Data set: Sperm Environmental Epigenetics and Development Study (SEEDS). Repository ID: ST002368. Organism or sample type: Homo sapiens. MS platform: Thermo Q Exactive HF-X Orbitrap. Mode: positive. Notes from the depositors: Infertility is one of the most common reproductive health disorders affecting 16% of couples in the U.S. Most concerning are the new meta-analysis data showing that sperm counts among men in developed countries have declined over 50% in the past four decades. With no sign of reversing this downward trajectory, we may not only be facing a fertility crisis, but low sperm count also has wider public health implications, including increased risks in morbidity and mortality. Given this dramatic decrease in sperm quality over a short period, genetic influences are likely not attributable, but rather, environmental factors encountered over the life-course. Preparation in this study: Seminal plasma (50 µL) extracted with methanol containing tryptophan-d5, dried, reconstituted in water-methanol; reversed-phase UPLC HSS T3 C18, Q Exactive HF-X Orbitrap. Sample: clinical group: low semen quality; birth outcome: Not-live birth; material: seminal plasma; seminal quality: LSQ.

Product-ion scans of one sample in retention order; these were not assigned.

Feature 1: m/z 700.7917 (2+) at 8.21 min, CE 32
m/z	Rel. Int.
101.071	16
102.055	18
110.072	23
120.081	12
129.103	21
130.050	14
136.076	17
147.077	11
243.142	10
469.193	10
471.173	21
618.748	16
627.762	32
628.254	21
640.265	15
640.770	14
649.284	100
649.786	54
650.288	12
691.812	11
692.289	22
707.276	11

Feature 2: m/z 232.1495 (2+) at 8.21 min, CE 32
m/z	Rel. Int.
72.081	26
85.028	54
114.104	16
143.071	39
143.108	19
145.087	12
152.095	30
155.040	14
165.903	16
166.095	13
173.050	24
173.081	11
174.127	15
183.912	100
189.018	17
199.944	30
201.045	45
201.924	33
213.958	13
217.953	51
219.027	59
391.307	13

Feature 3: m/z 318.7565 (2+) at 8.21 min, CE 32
m/z	Rel. Int.
58.065	18
72.039	5
84.081	27
86.096	8
107.419	5
112.112	33
159.117	6
202.874	26
218.868	25
220.882	30
249.707	10
272.708	16
281.716	30
302.814	6
304.948	10
310.242	50
310.743	18
318.756	100
322.953	27
434.293	6
508.377	32
509.367	8

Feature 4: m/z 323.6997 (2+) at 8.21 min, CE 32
m/z	Rel. Int.
84.081	18
110.072	51
112.113	30
129.139	32
156.594	31
175.118	61
190.875	33
202.873	18
208.884	59
218.869	51
219.868	24
230.868	21
236.879	18
258.862	22
299.204	19
302.791	20
308.933	47
312.180	55
314.693	97
315.199	31
317.214	27
323.698	100

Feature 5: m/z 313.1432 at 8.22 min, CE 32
m/z	Rel. Int.
79.055	2
91.054	24
95.086	3
149.024	16
181.083	3
265.022	6
267.001	4
281.051	25
283.030	16
295.263	3
297.049	4
298.983	3
299.062	100
300.066	4

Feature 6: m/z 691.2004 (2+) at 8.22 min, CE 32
m/z	Rel. Int.
101.071	2
110.072	5
129.102	4
136.075	4
159.050	3
175.841	2
225.876	2
243.884	2
251.549	2
379.512	2
691.202	100
922.476	3
1359.408	20
1360.411	16
1361.402	8

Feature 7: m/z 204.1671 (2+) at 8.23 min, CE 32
m/z	Rel. Int.
72.081	17
84.960	12
112.112	27
113.116	48
124.112	19
125.962	12
126.055	17
129.139	50
130.142	91
138.110	9
143.971	10
172.986	16
175.961	20
181.165	100
181.664	15
186.157	22
189.976	25
190.996	80
195.162	37
195.664	13
277.228	8
317.256	11

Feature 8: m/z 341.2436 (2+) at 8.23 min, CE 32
m/z	Rel. Int.
84.081	100
98.096	46
106.759	29
112.112	57
127.123	57
130.022	23
161.277	24
261.051	26
271.885	25
278.129	26
341.244	51
348.802	27
501.832	24
510.303	32

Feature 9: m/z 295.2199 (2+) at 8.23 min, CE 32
m/z	Rel. Int.
84.081	52
98.097	21
185.059	31
190.872	29
195.877	33
208.885	45
213.886	22
218.869	30
236.880	63
248.905	35
250.894	47
257.130	21
259.143	97
262.893	25
264.222	27
266.912	21
268.902	26
273.225	100
273.730	18
280.917	19
281.911	51
295.221	25

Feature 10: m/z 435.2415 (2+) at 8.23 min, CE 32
m/z	Rel. Int.
62.648	8
80.819	10
84.081	14
86.097	18
110.071	100
111.075	8
112.112	9
115.414	8
129.140	10
167.097	9
195.087	19
216.220	9
302.767	9
417.312	9
426.825	10
489.022	8
732.411	10

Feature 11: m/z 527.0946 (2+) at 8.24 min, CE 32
m/z	Rel. Int.
84.045	18
86.097	100
110.072	90
113.954	8
129.066	9
199.183	13
201.125	16
266.128	15
399.678	14
506.581	9
513.726	51
514.230	22
514.734	9
559.259	12
570.274	39
570.778	10
602.619	9
782.355	10
846.869	9
903.391	9

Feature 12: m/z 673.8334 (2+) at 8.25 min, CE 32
m/z	Rel. Int.
102.055	31
110.071	81
115.088	26
120.081	64
129.102	66
136.076	70
159.047	58
177.057	24
185.164	46
227.070	36
302.771	37
356.109	51
382.704	24
392.128	27
441.197	39
469.196	100
582.277	65
583.281	25
649.315	29
666.310	73
765.380	46
1012.545	25

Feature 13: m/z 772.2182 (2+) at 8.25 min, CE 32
m/z	Rel. Int.
110.072	100
120.081	66
129.102	55
136.075	33
167.092	12
195.087	37
245.076	27
249.099	13
266.126	12
358.163	15
384.210	19
434.739	14
744.376	15
767.376	27
767.641	13
801.415	14
979.505	14
980.003	14
980.483	15
1044.510	11
1521.398	97
1522.394	62

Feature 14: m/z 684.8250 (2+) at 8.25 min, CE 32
m/z	Rel. Int.
110.071	15
120.081	7
129.102	10
149.475	7
159.047	13
618.108	7
1327.367	11
1329.390	10
1345.402	100
1346.388	72
1347.400	46

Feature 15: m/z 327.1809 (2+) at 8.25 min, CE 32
m/z	Rel. Int.
98.984	5
107.049	14
110.072	10
119.049	16
123.044	28
147.045	21
160.088	3
165.055	21
213.149	3
222.156	5
272.170	4
281.176	30
281.680	8
295.177	5
304.178	92
304.679	36
327.181	100
334.236	25
335.242	3
348.256	3
443.302	5
489.308	4

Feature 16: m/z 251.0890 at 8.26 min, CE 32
m/z	Rel. Int.
84.960	8
98.984	16
159.014	8
171.081	12
174.954	11
188.970	55
192.968	12
199.860	6
202.984	9
204.964	9
206.980	87
218.980	43
220.996	9
236.992	56
243.200	7
251.087	100

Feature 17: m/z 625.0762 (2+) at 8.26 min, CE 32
m/z	Rel. Int.
101.071	19
110.072	100
116.070	32
120.080	18
129.103	23
136.073	12
156.075	15
201.124	20
202.125	13
261.063	17
381.172	31
381.673	21
437.719	16
444.284	38
487.233	20
620.819	17
621.307	21
625.073	63
720.888	15
770.415	23
770.729	23
771.060	21

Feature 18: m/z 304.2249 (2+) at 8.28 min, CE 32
m/z	Rel. Int.
58.065	26
84.081	61
98.097	25
112.112	93
127.124	11
129.139	100
172.182	10
202.876	15
203.223	55
218.870	23
220.884	15
227.181	9
255.708	17
264.220	17
264.714	30
273.224	58
273.721	31
282.229	41
282.734	22
343.232	11
356.260	11
392.281	11

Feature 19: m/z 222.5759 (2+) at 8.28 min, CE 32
m/z	Rel. Int.
84.044	3
207.032	7
209.010	3
225.043	100
227.022	10

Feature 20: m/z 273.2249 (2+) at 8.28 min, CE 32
m/z	Rel. Int.
58.065	11
84.081	19
98.097	9
112.112	33
129.139	17
202.872	14
202.912	46
203.223	8
216.892	10
218.869	25
219.876	8
220.883	23
222.685	7
230.906	21
240.891	15
241.075	8
255.707	7
258.901	100
259.903	8
264.217	7
264.712	23
273.226	37

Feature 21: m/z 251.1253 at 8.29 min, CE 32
m/z	Rel. Int.
98.132	6
98.984	14
112.112	8
159.014	7
171.081	10
173.013	12
174.954	10
188.969	61
192.966	10
204.965	11
206.980	100
218.981	56
220.997	8
236.990	78

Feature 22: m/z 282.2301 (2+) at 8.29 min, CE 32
m/z	Rel. Int.
58.066	15
84.081	33
98.097	13
103.122	7
112.112	41
129.139	31
179.882	8
197.894	7
203.224	15
235.870	6
253.880	29
255.702	6
264.713	20
267.895	8
273.225	14
273.722	17
274.221	6
282.226	100
285.008	8
300.060	35
301.060	9
343.230	9

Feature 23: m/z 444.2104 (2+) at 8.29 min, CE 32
m/z	Rel. Int.
84.045	21
84.081	17
86.096	36
88.039	33
102.055	25
112.113	22
133.061	42
136.076	23
155.043	22
181.060	42
199.072	24
217.082	100
245.077	68
318.109	25
329.082	21
412.117	47
417.176	19
430.132	44
435.319	28
483.295	26
530.259	30
643.345	65

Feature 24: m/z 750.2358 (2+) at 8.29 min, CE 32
m/z	Rel. Int.
110.072	100
120.081	31
129.103	55
136.076	40
159.047	73
177.058	33
261.064	31
302.796	21
335.101	26
666.329	16

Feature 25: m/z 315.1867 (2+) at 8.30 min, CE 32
m/z	Rel. Int.
57.734	2
71.086	2
107.049	4
123.044	100
123.064	6
133.065	34
147.082	4
159.079	3
165.055	5
174.980	2
175.076	6
193.086	19
233.096	3
261.092	6
279.101	8
283.045	5
285.026	3
297.110	12
297.179	5
301.061	18
302.792	4
618.933	2

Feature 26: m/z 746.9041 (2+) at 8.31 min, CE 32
m/z	Rel. Int.
110.071	3
120.081	9
129.067	3
129.102	27
130.050	4
147.076	6
186.123	7
207.113	25
234.108	8
235.106	7
240.135	4
363.165	9
419.225	5
548.275	3
673.872	3
737.896	3
738.394	5
746.907	100
760.429	3
888.518	3
945.535	3
1017.545	3

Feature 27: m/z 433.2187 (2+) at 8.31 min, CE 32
m/z	Rel. Int.
69.398	6
72.081	8
74.023	7
86.096	30
87.056	20
88.040	9
116.034	7
119.049	6
133.061	100
136.076	83
181.062	11
199.180	7
217.082	29
235.145	9
245.077	74
279.098	12
281.409	6
296.125	19
358.161	46
359.162	9
372.876	6
471.242	16

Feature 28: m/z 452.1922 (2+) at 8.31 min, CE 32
m/z	Rel. Int.
107.049	11
285.653	42
290.642	17
302.753	11
304.144	10
306.137	10
321.640	19
341.173	16
341.659	41
342.162	12
350.172	35
372.165	32
372.670	16
377.650	12
386.167	22
386.664	12
394.682	12
395.171	14
407.687	56
408.188	24
443.679	100
444.174	31

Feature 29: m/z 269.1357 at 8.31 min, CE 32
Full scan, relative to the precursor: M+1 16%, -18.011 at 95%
m/z	Rel. Int.
58.066	37
84.081	74
84.960	56
112.112	100
123.045	43
125.900	32
129.139	58
160.900	37
191.002	34
226.924	39
251.127	38
260.215	93
260.721	48

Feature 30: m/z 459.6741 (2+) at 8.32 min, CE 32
m/z	Rel. Int.
72.081	27
147.045	30
285.032	26
286.039	68
292.041	57
314.037	34
331.036	68
346.588	23
400.095	42
428.090	100
446.099	70
